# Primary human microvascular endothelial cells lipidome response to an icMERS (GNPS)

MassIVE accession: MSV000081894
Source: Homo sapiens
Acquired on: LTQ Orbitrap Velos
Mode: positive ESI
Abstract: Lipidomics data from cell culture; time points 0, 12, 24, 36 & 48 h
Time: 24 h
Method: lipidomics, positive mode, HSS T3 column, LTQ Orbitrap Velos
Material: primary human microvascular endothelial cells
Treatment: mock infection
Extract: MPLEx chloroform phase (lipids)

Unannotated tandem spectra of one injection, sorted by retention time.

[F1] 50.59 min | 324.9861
peak_mz,Height %
309.962,1
324.987,100

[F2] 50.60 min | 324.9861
peak_mz,Height %
109.108,9
151.193,9
179.194,6
209.236,5
213.258,14
226.284,5
255.296,5
265.221,7
266.301,7
267.321,13
269.177,12
279.298,8
280.284,14
289.355,22
291.253,5
293.173,9
297.277,12
307.274,100

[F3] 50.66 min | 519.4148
peak_mz,Height %
123.162,3
191.176,4
389.322,3
393.332,6
407.435,4
461.464,9
463.460,15
473.500,6
484.455,3
501.519,100
502.501,8

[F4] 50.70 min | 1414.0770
peak_mz,Height %
706.678,87
707.655,100
708.632,24
720.638,12
721.684,13
722.645,4
889.698,4
890.763,8
891.746,3
1354.125,4

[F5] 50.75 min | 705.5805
peak_mz,Height %
184.073,100
185.077,27
186.078,12

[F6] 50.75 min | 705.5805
peak_mz,Height %
184.052,100
185.077,19
186.114,11
687.663,11

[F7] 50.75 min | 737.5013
peak_mz,Height %
111.150,4
184.073,100
185.078,11
262.112,3
284.150,4
329.085,3
446.737,3
549.306,4
552.503,9
579.976,4
605.376,12
634.790,4
661.438,17
679.448,5
697.920,3

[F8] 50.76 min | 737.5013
peak_mz,Height %
184.091,24
551.746,7
552.536,74
639.511,5
661.636,6
678.317,4
679.473,100
681.583,3
719.664,7
720.641,6

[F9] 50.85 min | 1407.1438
peak_mz,Height %
685.632,3
703.676,100
704.649,45
717.647,4
886.751,62
887.841,35

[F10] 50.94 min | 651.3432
peak_mz,Height %
277.248,10
281.248,4
295.275,80
321.998,37
341.411,4
539.367,5
594.343,19
595.343,66
632.984,7
634.266,100

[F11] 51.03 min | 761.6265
peak_mz,Height %
184.042,100
185.100,13
283.300,5
483.493,6
523.422,6
569.602,4
575.767,9
576.548,55
578.554,4
579.529,4
607.886,4
620.675,7
701.886,5
702.675,12
703.587,42
726.671,6
743.664,21
744.660,13

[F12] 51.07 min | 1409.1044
peak_mz,Height %
685.644,3
703.689,80
704.695,26
705.751,21
706.645,88
717.628,4
720.669,9
886.763,9
887.806,18
888.976,26
889.746,100

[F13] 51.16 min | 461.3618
peak_mz,Height %
83.103,6
99.081,31
113.054,7
141.110,54
148.975,18
177.170,8
195.136,24
288.337,7
289.207,87
303.262,80
307.256,38
321.255,23
443.489,11
445.132,100

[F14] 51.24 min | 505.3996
peak_mz,Height %
195.210,4
235.106,3
307.367,3
375.340,3
403.433,4
405.449,3
432.317,10
446.499,3
447.547,5
449.442,11
459.553,5
469.532,9
477.544,5
486.851,7
487.542,100
488.485,30
496.697,4
497.468,7

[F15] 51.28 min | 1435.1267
peak_mz,Height %
703.618,63
704.614,3
717.708,3
732.588,93
746.650,10
913.680,3
914.855,9
915.736,100

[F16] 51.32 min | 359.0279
peak_mz,Height %
91.054,57
95.085,53
99.885,43
107.896,41
109.101,100
111.120,40
121.100,87
135.118,54
149.133,60
186.115,38
285.073,35
303.113,50
304.120,41
328.059,45

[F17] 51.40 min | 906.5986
peak_mz,Height %
184.004,23
269.193,24
309.278,82
355.216,26
460.427,36
483.323,36
520.466,30
587.365,21
605.466,27
627.121,25
640.635,29
848.515,100
850.538,25
870.656,27
875.689,40
876.891,34
888.902,85
889.682,82

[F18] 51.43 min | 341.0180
peak_mz,Height %
81.068,35
85.099,18
95.087,47
97.097,47
109.132,45
123.087,30
135.140,7
165.209,10
247.252,7
249.205,12
265.296,15
267.287,64
281.276,7
283.264,8
285.236,100
285.884,5
323.351,23
324.941,41

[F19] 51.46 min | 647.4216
peak_mz,Height %
479.235,7
535.298,57
591.361,100
647.423,85

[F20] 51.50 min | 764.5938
peak_mz,Height %
184.064,35
526.389,4
577.633,3
578.644,4
579.603,52
623.603,100
706.632,56

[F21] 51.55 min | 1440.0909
peak_mz,Height %
706.577,81
707.523,91
708.511,18
720.555,11
721.567,12
732.649,89
733.579,100
734.534,20
746.604,11
747.586,13
748.582,3
889.607,4
890.634,6
915.618,4
916.653,6
1379.953,7
1381.092,3

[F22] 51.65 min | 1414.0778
peak_mz,Height %
706.673,85
707.618,100
708.601,18
720.666,12
721.653,14
722.683,3
889.692,4
890.752,6
1354.154,3

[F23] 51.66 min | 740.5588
peak_mz,Height %
184.032,100
599.529,39
681.508,4
722.736,4
723.409,30

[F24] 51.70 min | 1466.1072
peak_mz,Height %
732.669,61
733.614,100
734.561,56
746.627,8
747.621,13
748.607,7
916.683,5
917.641,5
1407.053,5

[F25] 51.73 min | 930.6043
peak_mz,Height %
287.044,28
308.157,10
342.289,15
469.386,82
470.422,40
483.385,79
484.423,62
640.789,10
648.584,14
653.634,28
760.653,10
772.608,11
810.983,12
872.659,12
895.794,23
896.618,9
912.718,100
913.799,21

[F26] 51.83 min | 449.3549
peak_mz,Height %
85.105,22
109.144,7
137.176,5
141.119,64
142.144,43
151.180,6
289.160,22
290.200,55
291.186,58
307.361,6
308.209,19
309.271,27
373.444,8
391.378,13
393.481,6
413.477,21
430.652,9
431.486,100

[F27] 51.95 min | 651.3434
peak_mz,Height %
181.235,3
295.237,93
322.005,46
341.329,4
595.431,12
632.727,7
633.703,22
634.349,100

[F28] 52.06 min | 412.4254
peak_mz,Height %
141.074,9
188.990,4
198.243,4
217.260,4
269.195,5
301.211,24
312.130,7
313.353,4
323.354,7
328.397,17
357.372,16
368.454,45
369.413,11
370.449,64
393.884,27
395.458,100
396.342,10

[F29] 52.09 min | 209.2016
peak_mz,Height %
139.186,7
149.065,93
167.083,67
191.119,100

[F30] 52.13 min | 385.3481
peak_mz,Height %
109.119,3
149.124,4
173.190,3
190.940,3
227.279,3
255.283,6
259.110,4
267.294,9
293.267,11
295.290,6
321.334,8
323.267,3
324.358,29
325.361,9
354.676,4
355.417,30
367.399,100
368.446,57
